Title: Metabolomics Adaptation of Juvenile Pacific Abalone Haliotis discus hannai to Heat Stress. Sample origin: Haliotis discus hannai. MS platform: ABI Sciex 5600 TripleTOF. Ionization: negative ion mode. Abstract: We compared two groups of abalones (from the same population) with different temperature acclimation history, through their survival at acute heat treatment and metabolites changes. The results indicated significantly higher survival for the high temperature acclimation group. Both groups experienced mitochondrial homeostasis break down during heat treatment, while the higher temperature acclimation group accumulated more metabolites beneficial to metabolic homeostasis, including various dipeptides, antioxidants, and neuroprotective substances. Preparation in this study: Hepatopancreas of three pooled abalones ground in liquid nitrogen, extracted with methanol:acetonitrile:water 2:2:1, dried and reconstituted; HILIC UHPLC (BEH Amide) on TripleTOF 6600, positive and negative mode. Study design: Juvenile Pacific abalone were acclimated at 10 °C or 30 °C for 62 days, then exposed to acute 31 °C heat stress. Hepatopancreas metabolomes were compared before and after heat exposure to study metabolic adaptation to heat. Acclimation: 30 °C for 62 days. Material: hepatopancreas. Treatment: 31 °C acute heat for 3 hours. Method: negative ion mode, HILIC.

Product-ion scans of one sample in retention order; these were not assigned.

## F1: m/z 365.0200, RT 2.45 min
136.9430 999
122.9766 529
59.0128 397
83.0518 265
85.0293 265
91.0424 265
113.0197 265
121.9161 265
137.9892 265
149.0961 265
173.0409 265
267.1759 265
71.0167 132
79.9589 132
108.0104 132
116.0441 132
121.0626 132
140.9883 132

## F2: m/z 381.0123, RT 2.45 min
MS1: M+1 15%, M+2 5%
122.9750 999
255.0415 749
124.0057 500
167.0633 500
273.0469 500
59.0193 250
79.9639 250
91.0585 250
96.0065 250
113.0227 250
119.0179 250
124.9700 250
134.0460 250
136.9397 250
143.0751 250
149.0943 250
163.0534 250
166.0096 250

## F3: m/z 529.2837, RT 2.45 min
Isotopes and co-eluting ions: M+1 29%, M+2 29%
301.2160 999
257.2277 209
122.9782 125
152.9941 125
227.0328 125
499.2971 125
171.0060 84
336.2934 84
61.9934 42
137.9810 42
165.0134 42
203.1828 42
223.1156 42
245.0489 42
300.3338 42
314.1917 42
333.2747 42
371.2307 42

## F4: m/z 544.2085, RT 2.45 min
448.1742 999
478.1939 275
484.2918 275
122.9735 206
229.0956 206
301.2160 206
416.1666 206
476.1832 206
529.2733 206
171.0042 138
200.0917 138
256.2392 138
330.2517 138
374.1444 138
442.1670 138
446.1772 138
460.1775 138
499.0365 138

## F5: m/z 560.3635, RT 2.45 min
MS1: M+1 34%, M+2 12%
335.2916 999
357.2712 232
122.9766 117
448.1801 117
544.1906 117
44.9996 78
59.0139 78
134.0379 78
137.9843 78
140.0072 78
215.0227 78
446.1475 78
478.1909 78
484.2825 78
61.9868 39
119.9457 39
123.9776 39
140.9816 39

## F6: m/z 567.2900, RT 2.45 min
227.0307 999
523.2576 999
267.0312 936
122.9735 861
505.2559 483
152.9958 313
485.2695 313
463.2363 235
508.2517 235
509.2914 235
537.2368 235
126.9035 157
223.0107 157
335.2813 157
357.2791 157
483.2748 157
484.2608 157
490.2353 157

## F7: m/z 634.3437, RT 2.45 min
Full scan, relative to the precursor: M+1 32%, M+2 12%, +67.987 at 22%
483.2718 999
255.2324 99
122.9735 52
124.9716 52
484.2701 39
123.9807 26
152.9871 26
481.7437 26
487.2342 26
523.2737 26
567.2700 26

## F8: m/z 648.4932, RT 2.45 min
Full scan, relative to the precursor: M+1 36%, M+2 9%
201.1507 999
483.2656 319
137.9876 214
196.0275 165
140.9866 99
464.3016 99
484.2732 99
122.9766 66
255.2324 66
457.2068 66
138.9914 33
163.9969 33
227.0391 33
285.0016 33
317.9192 33
363.1522 33
446.3019 33
540.1985 33

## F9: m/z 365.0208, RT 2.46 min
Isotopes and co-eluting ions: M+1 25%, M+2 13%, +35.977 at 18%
136.9382 999
85.0320 606
122.9752 485
59.0129 364
79.9577 364
113.0228 364
91.0412 243
141.0936 243
173.0448 243
185.0840 243
61.9869 121
96.9619 121
121.9224 121
124.0075 121
137.0649 121
137.9795 121
138.8839 121
143.0316 121

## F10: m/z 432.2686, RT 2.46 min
61.9880 999
122.9814 102
59.0140 68
138.9701 68
370.2625 68
79.9577 34
88.0030 34
124.0012 34
137.9877 34
140.9935 34
271.0654 34
293.0508 34
352.2452 34
227.9106 29
237.0033 29
244.9987 29
245.1241 29
247.0928 29

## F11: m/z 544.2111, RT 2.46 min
448.1778 999
460.1841 196
212.0638 157
499.0371 157
122.9768 118
446.1718 118
476.1716 118
478.2007 118
484.2862 118
508.2080 118
61.9891 79
200.0145 79
229.0916 79
416.1528 79
115.0472 39
124.9812 39
137.9778 39
166.0153 39

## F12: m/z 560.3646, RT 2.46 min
335.2972 999
357.2796 216
242.0403 173
484.2769 130
44.9978 86
59.0107 86
122.9736 86
140.0140 86
152.9926 86
256.2305 86
448.1778 86
61.9924 43
119.9720 43
190.0223 43
196.0298 43
215.0168 43
216.0422 43
335.1480 43

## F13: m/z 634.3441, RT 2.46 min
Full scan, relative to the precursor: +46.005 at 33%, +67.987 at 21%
483.2693 999
122.9690 127
255.2327 76
335.2844 76
124.9733 57
152.9943 57
201.1469 57
180.8413 38
196.0317 38
458.2447 38
560.3268 38
572.2890 38
598.2720 38

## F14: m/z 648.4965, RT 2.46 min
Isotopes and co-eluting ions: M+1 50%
201.1509 999
483.2755 334
122.9736 201
196.0298 151
80.9661 101
137.9911 101
163.9989 101
464.3143 101
484.2769 101
61.9957 50
138.9899 50
140.0074 50
140.9902 50
203.1169 50
255.2394 50
446.3173 50
458.2387 50
574.3247 50

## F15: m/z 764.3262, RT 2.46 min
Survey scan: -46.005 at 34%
690.4736 999
648.4637 683
154.0617 547
182.0604 547
583.2400 410
122.9752 273
137.9894 273
201.1509 273
484.3017 273
549.2450 273
119.9751 137
164.0025 137
198.0438 137
255.1990 137
281.2399 137
283.2798 137
420.2249 137
464.3174 137

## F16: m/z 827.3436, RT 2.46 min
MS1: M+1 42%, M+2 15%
483.2693 999

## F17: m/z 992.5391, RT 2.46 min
483.2755 999
992.5390 164
255.2282 28
484.2893 28

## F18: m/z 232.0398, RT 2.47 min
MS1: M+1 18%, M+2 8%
152.0710 999
122.0357 159
80.9687 78
79.9590 70
106.9833 21
123.0469 21
124.0169 21

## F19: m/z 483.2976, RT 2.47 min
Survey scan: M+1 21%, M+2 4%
255.2327 999
152.9960 63
227.0331 37

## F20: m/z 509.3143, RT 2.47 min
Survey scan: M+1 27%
483.2724 999
255.2305 846
281.2470 55
152.9978 45
227.0310 40

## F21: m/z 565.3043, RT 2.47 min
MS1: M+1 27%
483.2693 999
255.2305 126
499.2946 117
227.0331 68
152.9943 57
509.2826 57
281.2564 45
529.2933 45
112.9556 34
122.9721 34
521.2607 34
119.9782 23
267.0109 23
282.9913 23
326.9812 23
386.1815 23
406.2050 23
505.2408 23

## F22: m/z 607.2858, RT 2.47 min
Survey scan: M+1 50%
122.9752 999
483.2693 134
565.2509 43
94.9781 35
79.9552 26

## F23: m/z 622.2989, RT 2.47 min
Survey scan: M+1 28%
137.9845 999
483.2755 140
546.2192 136
122.9736 78
578.2515 50
79.9552 30
488.2000 30
518.2203 30
80.9699 20
93.9714 20
112.9526 20
545.2180 20
589.2080 20

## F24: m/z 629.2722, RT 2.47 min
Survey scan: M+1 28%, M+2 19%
483.2693 999
122.9768 421
556.1002 124
566.2537 124
119.9767 93
137.9944 93
152.9960 93
255.2260 93
94.9808 62
547.2247 62
578.2414 62
61.9869 31
79.9590 31
123.9777 31
284.9498 31
298.9597 31
301.2067 31
339.2019 31

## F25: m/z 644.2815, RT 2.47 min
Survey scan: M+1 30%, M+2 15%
137.9845 999
483.2724 903
629.2375 128
152.9978 96
122.9752 64
255.2349 64
313.9754 64
345.9829 64
554.2228 64
566.2403 64
584.2450 64
79.9552 32
80.9636 32
190.0145 32
192.0131 32
456.2194 32
481.7598 32
484.2893 32

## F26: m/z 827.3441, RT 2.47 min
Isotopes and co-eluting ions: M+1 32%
483.2693 999
644.2586 59
122.9721 24
137.9894 24
584.2246 24

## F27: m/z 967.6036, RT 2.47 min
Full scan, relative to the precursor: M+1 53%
483.2724 999

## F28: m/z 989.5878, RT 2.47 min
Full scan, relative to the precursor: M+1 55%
483.2724 999
967.5903 66
283.9496 33
484.2831 33
505.2534 33
645.2542 33
967.4373 33
986.4783 33
209.0377 28
224.0152 28
232.0171 28
255.2349 28
314.0053 28
325.0021 28
343.0250 28
348.8563 28
441.0572 28
461.2036 28

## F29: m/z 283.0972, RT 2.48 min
59.0150 999
80.9661 999
103.0419 999
217.0016 999
41.9999 500
61.9880 500
83.0276 500
107.0283 500
111.0208 500
122.9752 500
124.0105 500
134.0412 500
135.0160 500
137.9893 500
138.9435 500
149.0258 500
151.0312 500
221.1512 500

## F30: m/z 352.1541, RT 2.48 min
61.9869 999
122.9798 78
137.9877 59
128.0810 39
206.0192 39
211.1295 39

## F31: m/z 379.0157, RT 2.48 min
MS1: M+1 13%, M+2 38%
61.9902 999
122.9767 999
113.0258 666
136.9480 666
202.0507 666
206.0091 666
59.0172 333
79.9627 333
85.0268 333
91.0371 333
97.0393 333
119.9751 333
127.0493 333
140.9935 333
143.0702 333
175.0730 333
176.9000 333
183.0933 333

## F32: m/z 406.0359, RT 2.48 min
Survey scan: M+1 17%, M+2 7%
61.9891 999

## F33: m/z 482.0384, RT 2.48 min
137.9877 999
79.9577 105
61.9880 84
80.9649 71
93.9727 32
253.2137 32
254.2300 32
119.9766 21
122.9783 21
152.9960 21
444.2946 21

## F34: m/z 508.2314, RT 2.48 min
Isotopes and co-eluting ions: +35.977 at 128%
137.9893 999
229.0958 581
448.1746 519
305.2492 509
122.9783 212
416.1411 212
279.2261 159
59.0172 106
79.9564 106
80.9636 106
115.0562 106
280.2368 106
349.1607 106
446.1657 106
61.9924 53
91.0586 53
96.0080 53
116.0427 53

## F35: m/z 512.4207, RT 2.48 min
309.2792 999
452.3284 352
59.0118 231
158.1173 44
451.3277 33
61.9869 22
122.9798 22
137.9860 22
140.9918 22
301.2261 22
307.2658 22
448.1716 22
508.2680 22

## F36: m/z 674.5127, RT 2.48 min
309.2742 999
201.1488 444
452.3195 355
61.9880 178
137.9893 178
206.0172 178
222.0423 178
490.3229 178
119.9766 89
122.9689 89
190.0203 89
205.0320 89
255.2371 89
307.2535 89
451.3337 89
483.2815 89
484.2644 89
512.2551 89

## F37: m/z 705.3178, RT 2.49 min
137.9877 999
674.4890 999
122.9798 500
201.1449 500
566.2568 500
581.1815 500
643.2314 500
661.2767 500
94.9808 250
112.9496 250
140.9734 250
155.0225 250
196.0376 250
360.9492 250
483.2753 250
489.2468 250
505.2248 250
527.1873 250

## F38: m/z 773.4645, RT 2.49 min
483.2722 999
137.9844 507
122.9752 338
206.0091 338
705.2447 338
288.0514 169
289.0445 169
634.2776 169
661.2695 169
713.4602 169
597.2856 145
599.1898 145
604.3781 145
614.4003 145
617.1168 145
618.2869 145
619.2132 145
623.1675 145

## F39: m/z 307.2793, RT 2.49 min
79.9539 999
124.0012 999
59.0182 500
80.9105 500
124.9717 500
141.0135 500
170.0428 500
288.0538 500
61.9880 428
69.0329 428
83.0493 428
90.9848 428
96.0038 428
97.0629 428
99.0039 428
100.0441 428
100.9895 428
107.0530 428

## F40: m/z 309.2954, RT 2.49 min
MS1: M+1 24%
224.0256 999
59.0139 666
61.9891 666
82.0280 666
229.0788 666
291.2731 666
96.9563 333
104.0357 333
110.0265 333
122.0155 333
150.0242 333
161.0250 333
162.0198 333
179.0711 333
180.0729 333
190.0958 333
217.0326 333
223.0906 333

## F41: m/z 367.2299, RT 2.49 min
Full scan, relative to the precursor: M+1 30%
185.0839 999
59.0161 448
122.9767 448
181.1248 448
81.0319 336
111.0845 336
123.0827 336
155.0715 336
67.0554 224
69.0341 224
73.0251 224
83.0557 224
140.9818 224
141.0936 224
152.0709 224
157.0870 224
169.0839 224
179.1087 224

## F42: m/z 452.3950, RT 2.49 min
309.2767 999
122.9736 675
61.9869 224
79.9539 224
201.0970 224
256.2326 224
42.0017 112
59.0150 112
94.9753 112
283.1354 112
382.2065 112
392.2891 112
408.1842 112
434.3244 112
59.9253 96
73.0275 96
77.9635 96
80.9143 96

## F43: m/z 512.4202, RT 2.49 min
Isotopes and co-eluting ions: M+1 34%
309.2792 999
59.0129 202
452.3344 161
451.3277 33
301.2236 24

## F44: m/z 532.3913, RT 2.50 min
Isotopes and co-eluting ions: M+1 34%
329.2440 999
59.0129 157
309.2816 107
137.9893 60
78.9206 45
158.1208 45
307.2560 45
122.9752 30
285.2534 30
452.3404 30

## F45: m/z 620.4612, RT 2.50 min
201.1469 999
544.2141 386
329.2568 283
516.2162 275
436.2771 236
137.9811 142
576.2255 142
122.9736 94
486.2084 94
543.2212 94
545.2111 94
558.2761 94
588.2325 94
78.9218 47
146.9624 47
167.0307 47
171.0466 47
202.1167 47

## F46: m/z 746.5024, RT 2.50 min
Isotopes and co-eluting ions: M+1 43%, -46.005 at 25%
201.1469 999
620.4307 999
311.1826 749
224.0235 500
544.2108 500
122.9829 250
137.9811 250
146.9556 250
208.0291 250
298.9523 250
516.2035 250
568.2583 250
576.2357 250
617.3716 250
620.2417 250
643.3812 250
672.4539 250
684.2872 250

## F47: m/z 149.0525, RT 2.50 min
46.9972 999
59.0150 799
121.0333 400
41.0058 200
65.0056 200
71.0120 200
44.9978 171
57.0379 171
64.0101 171
74.9920 171
77.0418 171
79.0192 171
81.0331 171
104.0486 171
107.0501 171

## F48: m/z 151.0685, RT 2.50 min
59.0139 999
41.9990 500
43.0067 125
48.9959 125
61.9891 125
79.9589 125
92.0280 125
136.0188 125
47.0001 107
67.0289 107
76.9702 107
81.0104 107
82.9572 107
121.0318 107
123.0562 107
123.9965 107

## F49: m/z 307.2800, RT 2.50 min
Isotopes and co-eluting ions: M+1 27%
59.0128 999
122.9767 999
80.9244 500
129.0609 500
134.0542 500
199.0100 500
247.0728 500
263.0620 500
61.9891 428
73.0106 428
73.9720 428
78.9156 428
79.9551 428
82.0280 428
85.0670 428
85.9988 428
93.0174 428
98.0261 428

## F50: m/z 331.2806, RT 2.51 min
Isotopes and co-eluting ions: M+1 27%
137.9860 999
196.0257 999
79.9577 666
122.9736 666
171.1018 666
229.1490 666
313.2585 666
329.2491 666
42.0044 333
59.0150 333
61.9935 333
80.9661 333
113.0183 333
123.9808 333
127.0477 333
136.0024 333
190.0241 333
205.0159 333

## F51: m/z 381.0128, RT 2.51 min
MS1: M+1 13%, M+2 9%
122.9783 999
59.0139 666
96.9577 666
331.2641 666
78.9118 333
91.0371 333
124.0105 333
137.9827 333
145.0707 333
163.0697 333
179.0391 333
191.0814 333
197.0818 333
201.0731 333
247.0882 333
273.0587 333
203.1088 285
205.0240 285

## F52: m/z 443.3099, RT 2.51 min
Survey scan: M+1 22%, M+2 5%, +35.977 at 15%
399.2531 999
130.0863 443
243.1653 143
298.2408 143
355.2662 143
117.0667 86
365.2148 57
425.2783 57
59.0182 29
61.9880 29
73.0347 29
80.9130 29
100.9302 29
111.9987 29
122.9814 29
179.0748 29
197.1587 29
199.1825 29

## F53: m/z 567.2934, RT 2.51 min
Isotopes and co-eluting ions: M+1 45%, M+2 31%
122.9767 999
523.2645 251
505.2468 123
399.2531 99
443.2851 99
79.9589 74
463.2639 74
490.2264 74
267.0223 49
448.2252 49
485.2761 49
499.2818 49
508.2585 49
94.9767 25
115.0020 25
126.9067 25
141.0034 25
206.0010 25

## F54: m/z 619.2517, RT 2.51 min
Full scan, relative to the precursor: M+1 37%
543.1982 999
575.2274 233
515.2046 196
567.2672 145
485.1956 98
523.2773 98
122.9736 49
281.2445 49
336.2962 49
525.1854 49
544.2042 49
587.1901 49
304.2335 24
313.0272 24
314.0250 24
329.1599 24
337.1266 24
414.1826 24

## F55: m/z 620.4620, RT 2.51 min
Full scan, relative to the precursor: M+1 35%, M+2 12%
201.1468 999
544.2108 378
543.2015 264
486.2053 181
576.2390 181
436.2712 136
516.2130 136
122.9767 90
146.9624 90
152.9960 90
418.2824 90
515.2078 90
517.2289 90
575.2038 90
137.9893 45
167.0307 45
202.1506 45
281.2445 45

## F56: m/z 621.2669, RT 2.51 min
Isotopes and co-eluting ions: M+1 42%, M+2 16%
545.2144 999
201.1488 260
577.2480 240
517.2161 212
487.1974 179
202.1486 108
547.2146 108
122.9736 72
137.9844 72
146.9590 72
353.2242 72
436.2741 72
516.2162 72
544.2108 72
546.2255 72
619.3076 72
78.9143 36
194.0181 36

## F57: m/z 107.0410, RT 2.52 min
45.0034 999
80.9636 999

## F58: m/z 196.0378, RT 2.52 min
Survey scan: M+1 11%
79.9564 999
80.9661 775
137.9926 160
59.0172 80
81.9491 80
96.9590 80
106.9862 80
122.9829 80
134.0266 80
136.0073 80
152.0449 80
153.0064 80
64.9988 68
66.0111 68
77.0134 68
82.9738 68
93.9727 68
94.9753 68

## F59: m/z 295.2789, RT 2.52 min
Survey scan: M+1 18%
59.0139 999
93.9713 666
137.9877 666
223.1557 666
61.9924 333
98.0330 333
111.0030 333
113.0183 333
119.0134 333
122.9736 333
124.9748 333
140.9868 333
181.0624 333
63.9607 286
72.0090 286
79.0230 286
80.9206 286
82.0280 286

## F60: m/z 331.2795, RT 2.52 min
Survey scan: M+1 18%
137.9910 999
196.0277 999
59.0150 666
61.9869 666
80.9648 666
94.9821 666
110.0250 666
122.9736 666
303.2269 666
69.0329 333
79.9602 333
87.0092 333
111.0149 333
121.0318 333
124.9717 333
136.0155 333
152.0120 333
177.0234 333

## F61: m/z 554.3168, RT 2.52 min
329.2415 999
303.2318 132
45.0006 70
140.0123 70
242.0402 70
61.9891 47
122.9767 47
171.0117 47
285.2605 47
536.2247 47
78.9630 23
79.9539 23
119.9781 23
196.0474 23
224.0382 23
231.2192 23
259.2581 23
325.1717 23

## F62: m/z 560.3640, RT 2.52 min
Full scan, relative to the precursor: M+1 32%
335.2919 999
329.2389 889
44.9997 356
87.0039 356
122.9783 356
140.0173 356
242.0358 356
357.2688 356
448.2787 356
554.2854 356
119.9520 178
134.0250 178
285.2605 178
468.1222 178
468.2590 178
478.1820 178
484.2149 178
60.0059 152

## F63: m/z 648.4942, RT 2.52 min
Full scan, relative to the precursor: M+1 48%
201.1468 999
196.0297 593
610.3697 356
122.9767 237
137.9860 237
464.2929 237
140.9834 119
152.9960 119
322.0824 119
335.2893 119
501.1896 119
560.1869 119
560.3233 119
568.2650 119
582.2525 119
612.3329 119
620.2592 119
402.1337 102

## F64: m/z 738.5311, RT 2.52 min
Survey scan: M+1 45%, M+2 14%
664.4606 999
201.1488 137
255.2348 82
648.4598 82
122.9798 27
126.9020 27
137.9844 27
285.9991 27
290.9901 27
303.2220 27
386.0681 27
503.2462 27
535.3790 27
556.8823 27
593.3733 27
610.3732 27
648.2523 27
664.1454 27

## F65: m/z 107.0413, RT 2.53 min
59.9689 999
60.9765 428
65.0181 428

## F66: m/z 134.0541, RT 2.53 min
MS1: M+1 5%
107.0371 999
92.0240 394
65.0136 213
68.0278 44
41.0157 26

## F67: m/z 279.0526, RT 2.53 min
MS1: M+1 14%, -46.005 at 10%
110.0236 999
111.0194 945
200.0522 945
41.9999 756
243.0602 756
82.0305 567
78.9219 378
152.0415 378
207.0351 378
61.9858 189
66.0420 189
79.9640 189
80.9181 189
96.9605 189
108.0456 189
120.0459 189
122.0249 189
122.9799 189

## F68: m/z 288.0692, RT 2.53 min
61.9869 999
124.0075 312
152.0051 156
80.9611 78
106.9833 78
181.0001 78
203.9951 78
60.9918 39
79.9564 39
94.9808 39
111.0046 39
122.9752 39
162.0557 39
170.0520 39
228.2077 39
58.0292 33
68.0151 33
71.0156 33

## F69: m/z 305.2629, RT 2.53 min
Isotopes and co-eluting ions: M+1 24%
100.0399 999
111.0223 212
59.0161 106
78.9194 106
79.9564 106
112.0270 106
122.9783 106
295.2682 106
41.0067 53
41.9981 53
61.9891 53
82.0305 53
83.0071 53
93.0514 53
96.9619 53
113.0228 53
122.0264 53
124.0012 53

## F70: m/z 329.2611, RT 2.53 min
171.1000 999
211.1317 906
229.1448 317
135.0340 254
99.0794 190
122.9752 190
127.1127 190
183.1371 190
61.9869 127
100.0399 127
139.1159 127
151.0381 127
205.0261 127
305.2517 127
311.2199 127
57.0347 63
59.0194 63
74.0143 63

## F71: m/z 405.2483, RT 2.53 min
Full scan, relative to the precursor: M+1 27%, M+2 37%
61.9891 999
87.0053 666
99.0095 666
113.0378 666
127.0034 666
135.0291 666
255.2327 666
297.0069 666
59.0172 333
78.9231 333
115.0427 333
122.9721 333
137.9845 333
138.9386 333
155.0593 333
161.0500 333
193.0329 333
214.9962 333

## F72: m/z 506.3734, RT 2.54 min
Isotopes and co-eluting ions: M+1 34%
303.2320 999
59.0140 162
301.2140 151
281.2494 77
443.2912 49
60.9929 25
259.2491 25
302.2221 25

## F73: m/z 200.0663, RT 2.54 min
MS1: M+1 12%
79.9602 999
82.0330 999
41.9999 500
59.0215 500
66.0374 500
80.9610 500
86.0549 500
93.9713 500
122.0217 500
45.9930 428
50.0024 428
61.9891 428
69.0388 428
73.0298 428
97.0255 428
109.0396 428
111.0238 428
112.0463 428

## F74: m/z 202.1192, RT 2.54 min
42.0008 999
61.9891 666
59.0150 333
74.0228 333
87.0079 333
118.0251 333
50.0044 285
55.0215 285
65.9997 285
68.0174 285
70.0313 285
73.0298 285
80.9686 285
82.0611 285
84.0448 285
94.0286 285
95.9763 285
99.9204 285
